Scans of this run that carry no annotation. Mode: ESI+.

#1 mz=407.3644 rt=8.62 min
strong (>30%): 405.321 405.199 299.280 298.222 241.192 237.027 227.173 217.168 191.180 189.179 186.136 186.087 177.157 174.131 159.121 135.116 123.113 122.099 107.085 105.040 96.085 95.080

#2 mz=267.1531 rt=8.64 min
strong (>30%): 267.156
medium (5-30%): 167.149 150.074

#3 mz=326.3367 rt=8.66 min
strong (>30%): 326.339
medium (5-30%): 323.250 269.132 169.096 158.112

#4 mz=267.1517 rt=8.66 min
strong (>30%): 159.199

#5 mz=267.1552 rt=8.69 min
strong (>30%): 250.132 225.170

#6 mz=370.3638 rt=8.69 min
strong (>30%): 370.361
medium (5-30%): 368.320 368.142 367.257 352.355 334.876 235.171 226.259
weak (<5%): 335.323 307.360 191.190

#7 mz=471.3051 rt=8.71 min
strong (>30%): 471.306
medium (5-30%): 469.347 435.389 432.387 431.365 429.370 428.355 413.364 361.177 360.207 297.332 273.205 273.172 261.119 245.069 239.178 229.096 213.004 201.101 172.179 130.042 97.097

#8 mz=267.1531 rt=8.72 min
strong (>30%): 267.156
medium (5-30%): 209.099
weak (<5%): 254.791

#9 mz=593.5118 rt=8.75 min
strong (>30%): 593.514 591.465
medium (5-30%): 383.352 341.202 336.217 335.217 322.228 310.313 309.275 307.178 279.211 271.200 270.167 235.130 233.165 211.104 170.115 170.100 124.087 117.094 85.064 81.068

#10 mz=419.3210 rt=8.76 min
strong (>30%): 419.321 161.102
medium (5-30%): 385.385 369.352 359.333 316.993 313.275 267.170 225.151 218.158 217.155 215.116 189.125 177.157 166.119 163.145 159.117 149.020 148.999 137.137 128.155 91.054

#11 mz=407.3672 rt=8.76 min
strong (>30%): 405.354 405.160 391.393 339.322 321.244 245.223 217.151 204.185 204.161 203.178 203.157 191.168 181.191 139.110 133.105 111.121 107.077 105.074 97.096 95.089 91.059
medium (5-30%): 137.125

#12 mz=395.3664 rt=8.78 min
strong (>30%): 395.364 393.322
medium (5-30%): 378.361 351.338 337.100 301.284 255.222 217.195 213.145 183.096 174.132 173.129 168.086 161.131 159.124 157.126 140.118 139.101 133.106 127.042 121.082 109.063

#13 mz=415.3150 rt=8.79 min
strong (>30%): 413.373
medium (5-30%): 397.342 396.401 395.355 373.289 287.290 239.183 224.237 203.098 195.174 190.867 183.121 161.128 137.131 107.071

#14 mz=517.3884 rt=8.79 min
strong (>30%): 517.386 233.115
medium (5-30%): 515.340 501.349 263.223 236.100 235.131 234.118 231.107 113.067
weak (<5%): 515.389 473.275 334.312 320.186 308.263 251.128 241.103 235.750 234.091 233.065 186.089 171.137

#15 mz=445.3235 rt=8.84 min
strong (>30%): 445.322 443.328 213.005 194.146
medium (5-30%): 443.428 442.241 432.284 427.357 409.241 407.355 393.340 389.170 366.284 330.716 317.110 315.098 264.723 259.158 227.184 171.110 165.071 123.106

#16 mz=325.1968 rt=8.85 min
strong (>30%): 325.200
medium (5-30%): 308.295 265.220 257.141 231.144 225.241 219.152 177.099 137.134

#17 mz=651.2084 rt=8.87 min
strong (>30%): 337.104
medium (5-30%): 649.473 338.108 337.027
weak (<5%): 649.367 648.490 631.447 549.490 407.351 369.063 353.309 339.121 335.379 307.147 284.147 267.162 255.215 241.106 179.109 136.113 99.040 97.101

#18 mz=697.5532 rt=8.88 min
strong (>30%): 697.557 695.534
medium (5-30%): 695.447 399.310 360.298 275.108
weak (<5%): 695.348 694.570 661.458 555.390 471.321 451.360 445.218 442.251 426.251 283.076 242.172 227.208 200.147 175.128 173.123 150.100

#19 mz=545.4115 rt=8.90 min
strong (>30%): 545.411 261.145
medium (5-30%): 543.500 543.454 543.412 527.416 525.432 524.426 507.783 483.409 445.418 371.374 349.236 338.083 309.268 309.200 272.198 262.201 262.139 243.211 233.073 159.112

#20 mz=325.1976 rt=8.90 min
strong (>30%): 325.197
medium (5-30%): 323.163 107.088

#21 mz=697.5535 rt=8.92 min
strong (>30%): 697.553
medium (5-30%): 695.559 695.524
weak (<5%): 539.374 538.458 461.414 442.176 435.889 412.354 399.312 381.339 370.242 309.282 308.203 265.153 256.219 251.120 243.161 213.117 171.146 132.070 118.091

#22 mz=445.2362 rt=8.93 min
strong (>30%): 445.231 443.330 343.160 333.072
medium (5-30%): 443.462 443.274 429.379 428.357 393.364 389.427 371.151 339.222 333.112 321.317 315.082 225.197 213.069 211.128 179.067 177.029 97.104 96.092

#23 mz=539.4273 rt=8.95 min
strong (>30%): 539.428
medium (5-30%): 537.530 537.415 536.389 521.435 518.484 470.387 386.301 311.293 270.283 263.237 241.195 239.169 227.132 225.105 209.131 209.095 205.131 204.152 177.086 169.091 149.056

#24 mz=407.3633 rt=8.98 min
strong (>30%): 405.260 405.233 391.390 390.374 390.332 367.345 345.309 320.312 315.249 291.131 271.198 269.231 217.168 215.181 204.198 141.061 133.098 109.053 95.048
medium (5-30%): 405.070 290.030 109.069

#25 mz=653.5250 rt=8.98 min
strong (>30%): 653.526 651.511 338.109 337.102
medium (5-30%): 399.235 339.096 312.256
weak (<5%): 651.386 635.530 634.511 615.483 577.438 411.371 411.339 338.068 319.230 309.132 294.171 236.194 211.107 167.083 123.114

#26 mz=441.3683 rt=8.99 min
strong (>30%): 441.367 423.302 406.398 284.228 257.121 256.206 249.198 231.204 151.146 142.098
medium (5-30%): 423.402 422.439 365.332 303.216 267.300 242.123 235.160 233.074 230.197 205.196 173.121 123.115

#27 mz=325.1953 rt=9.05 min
strong (>30%): 323.252 308.181 307.227 305.237 289.281 281.903 279.915 111.120
medium (5-30%): 83.017

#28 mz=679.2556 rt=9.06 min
strong (>30%): 365.134 337.106
medium (5-30%): 677.534 677.468 366.132 365.073 338.112
weak (<5%): 677.406 677.374 434.212 402.992 383.343 367.141 366.078 365.940 337.011 265.122 264.085 241.103 193.115 175.119 163.078

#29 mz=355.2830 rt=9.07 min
strong (>30%): 355.281
medium (5-30%): 353.338

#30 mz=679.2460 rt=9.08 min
strong (>30%): 365.135 337.099
medium (5-30%): 366.142 338.108 338.081
weak (<5%): 677.565 677.516 659.505 645.459 641.321 400.244 367.101 366.076 366.028 337.153 265.239 255.249 210.166 199.136 191.146 117.091 108.082

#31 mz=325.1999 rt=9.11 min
strong (>30%): 325.196
medium (5-30%): 323.197 323.158 307.255 266.099 251.110 137.049

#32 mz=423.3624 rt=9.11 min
strong (>30%): 421.347 404.340 386.384 367.189 349.180 349.142 293.114 245.060 226.262 223.101 198.999 189.173 180.990
medium (5-30%): 405.332 365.144 341.276 255.067 247.251 237.051 185.131 152.994 111.120

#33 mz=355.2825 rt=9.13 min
strong (>30%): 355.278
medium (5-30%): 353.242 338.287 327.216 324.251 313.281 270.049 177.165
weak (<5%): 311.150

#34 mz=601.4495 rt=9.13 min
strong (>30%): 411.360
medium (5-30%): 601.450 599.433 413.351 412.362 317.170
weak (<5%): 599.494 598.390 413.296 411.249 398.347 394.350 388.364 365.123 318.168 317.118 261.110 227.200 197.118 163.063 132.110 97.099

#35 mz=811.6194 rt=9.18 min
strong (>30%): 811.624
medium (5-30%): 809.605 809.523 808.649 641.382 365.139 235.179 230.143 227.199 113.038
weak (<5%): 708.624 532.368 523.386 517.327 459.129 433.301 399.119 308.269 307.259 289.105 176.136 117.090

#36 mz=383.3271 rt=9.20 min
strong (>30%): 383.328
medium (5-30%): 381.346 366.301 350.292 311.271 247.238 241.199 216.006 201.132 182.172 175.112 161.135 133.106 122.106 121.099 95.084
weak (<5%): 243.215 243.158 188.161 165.169 138.063 91.053

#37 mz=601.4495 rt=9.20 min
strong (>30%): 601.446 599.422 412.354 411.359 365.128 317.168
medium (5-30%): 599.476 598.467 413.366 365.156 343.303 339.304 319.230 319.165 318.165 233.189 207.202 199.157 193.121 177.166 165.087 163.077

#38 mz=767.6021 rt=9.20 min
strong (>30%): 767.600
medium (5-30%): 765.583 764.486 411.304 345.289 310.274 279.230 233.183 227.197 117.078
weak (<5%): 764.352 589.446 563.379 321.241 312.224 307.236 247.161 210.981 189.086 164.982 163.078 125.062

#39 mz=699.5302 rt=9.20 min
strong (>30%): 699.533 697.558
medium (5-30%): 696.612 696.347 681.602 642.502 633.987 571.430 540.400 539.416 523.381 447.320 431.315 425.323 407.339 383.344 297.165 291.229 283.259 279.109 264.264 178.114

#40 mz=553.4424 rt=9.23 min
strong (>30%): 553.441
medium (5-30%): 551.444 537.448 395.367 381.280 309.267 287.202 284.273 280.207 279.217 227.177 200.163 199.169 183.151 182.120 177.112 165.124 133.105 128.139 125.124 110.094 97.067

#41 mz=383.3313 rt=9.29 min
strong (>30%): 383.334
medium (5-30%): 381.289 248.233 221.224 215.061 163.096 157.093 93.072
weak (<5%): 381.324 381.219 353.358 349.344 340.335 336.334 326.282 285.209 275.215 171.128

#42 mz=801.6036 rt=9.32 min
strong (>30%): 801.601
medium (5-30%): 799.622
weak (<5%): 798.658 798.601 798.534 797.652 797.592 601.440 507.423 489.287 364.158 341.241 291.194 273.202 248.218 233.173 231.164 229.173 227.202 175.132 157.128 115.077

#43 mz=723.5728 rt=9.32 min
strong (>30%): 723.577
medium (5-30%): 721.553 720.531 663.460 263.242
weak (<5%): 721.409 487.359 443.298 435.229 411.373 384.139 381.103 377.275 337.054 313.273 309.266 281.118 201.166 199.111 193.131 175.137 97.063

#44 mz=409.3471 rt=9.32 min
strong (>30%): 409.343
medium (5-30%): 407.424 407.386 407.338 407.296 407.177 381.358 255.102 231.200 191.179 182.076 173.089 163.140 161.127 159.070 137.129 109.090 97.103
weak (<5%): 393.412 388.935 229.135 201.152

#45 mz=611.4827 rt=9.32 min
strong (>30%): 611.483 411.362
medium (5-30%): 609.507 609.453 594.023 519.418 427.367 423.332 413.368 412.358 411.279 407.368 323.258 317.176 289.250 283.160 269.249 267.136 241.007 220.178 185.137 177.119

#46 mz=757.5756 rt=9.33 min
strong (>30%): 757.578
medium (5-30%): 755.638 755.555 754.622 754.581
weak (<5%): 754.507 753.643 753.599 590.494 567.446 445.237 411.373 376.172 337.121 303.228 296.233 283.269 262.249 227.196 227.133 193.116 115.066

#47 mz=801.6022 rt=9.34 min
strong (>30%): 801.601
medium (5-30%): 799.643 799.559 799.501 798.641
weak (<5%): 798.483 798.434 797.664 797.602 423.183 413.358 377.251 363.227 355.174 349.261 331.197 298.217 233.171 228.208 217.169 163.138 117.086

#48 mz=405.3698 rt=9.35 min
strong (>30%): 405.368
medium (5-30%): 403.170 381.776 335.785 217.188 181.126 139.077 95.087
weak (<5%): 363.338 277.252 195.143 182.123 175.130 157.088

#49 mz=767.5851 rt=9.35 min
strong (>30%): 767.596 765.581
medium (5-30%): 764.664 764.589 764.535 600.487 559.364 485.350 440.328 389.254 349.244 249.112 233.182 157.119 139.149
weak (<5%): 547.397 487.359 440.280 231.012 222.181 163.151 159.142

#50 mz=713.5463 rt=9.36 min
strong (>30%): 713.547
medium (5-30%): 711.553 711.532
weak (<5%): 711.630 711.458 710.654 710.589 710.551 709.580 545.426 487.311 455.341 397.223 323.263 307.196 298.133 293.251 233.034 227.019 213.160 183.107 128.059

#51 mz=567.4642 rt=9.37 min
strong (>30%): 567.460
medium (5-30%): 565.446 565.384 552.488 550.996 549.454 377.276 279.278 271.158 137.132
weak (<5%): 547.520 507.471 473.259 433.339 412.221 397.322 310.271 299.264 296.223 295.226 283.282 263.232

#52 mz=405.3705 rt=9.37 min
strong (>30%): 403.377 361.230 347.311 337.178 337.057 335.292 319.204 279.235 279.217 253.116 207.196 203.159 195.141 181.042 175.149 164.079 163.056 153.088 151.089 139.069 111.081 95.090

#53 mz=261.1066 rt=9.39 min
strong (>30%): 261.109
medium (5-30%): 261.210 261.069

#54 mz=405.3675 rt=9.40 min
strong (>30%): 405.369
medium (5-30%): 389.364 348.337 337.098 255.199 224.158 223.137 201.157 195.139 163.055 139.078 125.127

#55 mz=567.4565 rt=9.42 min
strong (>30%): 567.455
medium (5-30%): 565.385 564.453 532.507 421.339 411.335 411.306 397.347 395.288 381.335 337.086 309.303 297.231 282.283 269.203 262.261 253.136 251.164 251.095 227.170 167.145 107.082

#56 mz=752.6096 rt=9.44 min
strong (>30%): 752.618 227.196
medium (5-30%): 412.343 411.341 262.245 228.201
weak (<5%): 749.574 749.489 748.657 590.561 573.531 572.578 560.558 309.269 223.197 217.197 214.185 177.112 175.121 161.117 128.110 113.132

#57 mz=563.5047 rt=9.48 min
strong (>30%): 563.501
medium (5-30%): 561.351 561.077 529.474 463.382 379.189 337.100 326.307 299.239 281.230 269.213 263.196 245.220 227.187 211.167 191.170 187.140 167.152 161.129 154.122 107.088 97.103

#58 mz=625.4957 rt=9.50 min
strong (>30%): 625.498
weak (<5%): 623.478 623.423 622.933 622.472 622.040 621.901 565.459 501.012 435.321 408.366 379.264 379.157 289.927 266.940 243.079 236.181 232.111 213.114 153.125 145.095 81.070

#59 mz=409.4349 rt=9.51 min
strong (>30%): 407.372 407.330 368.391 269.198 267.943 257.186 255.214 255.170 243.207 241.164 229.197 227.135 203.170 199.152 188.109 175.138 157.108 153.161 127.148 111.125 111.105 107.052

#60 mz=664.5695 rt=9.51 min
strong (>30%): 664.563 228.207 227.196
medium (5-30%): 662.491 467.345 337.124 325.204 316.279 287.222 271.202 229.209 228.181 222.135 212.985 183.118 133.099 123.120 112.123 109.066
weak (<5%): 465.360 267.139 243.054

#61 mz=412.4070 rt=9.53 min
strong (>30%): 410.355 233.183 152.148 147.118 135.059 114.091
medium (5-30%): 397.387 395.376 394.439 394.328 379.258 359.270 341.268 340.311 298.207 287.269 265.981 199.134 187.139 170.147 165.163 142.175

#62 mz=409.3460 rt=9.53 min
strong (>30%): 381.340 368.372 312.330 311.266 303.286 285.229 267.131 227.149 225.263 219.212 211.135 203.191 188.155 185.134 181.092 176.156 173.098 171.118 138.183 121.063 97.101 91.035

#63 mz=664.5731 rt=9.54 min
strong (>30%): 664.565 227.199
medium (5-30%): 423.376 411.374 233.158 228.198 227.144
weak (<5%): 662.510 648.532 647.561 625.479 603.503 476.184 423.344 342.258 340.061 321.069 301.126 295.187 271.218 269.207 240.197

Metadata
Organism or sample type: Homo sapiens
Instrument: maXis
Clinical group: deceased
Method: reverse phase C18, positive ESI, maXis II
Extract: 80% methanol
Treatment: decomposition of donor body outdoors
Material: skin swab
Title: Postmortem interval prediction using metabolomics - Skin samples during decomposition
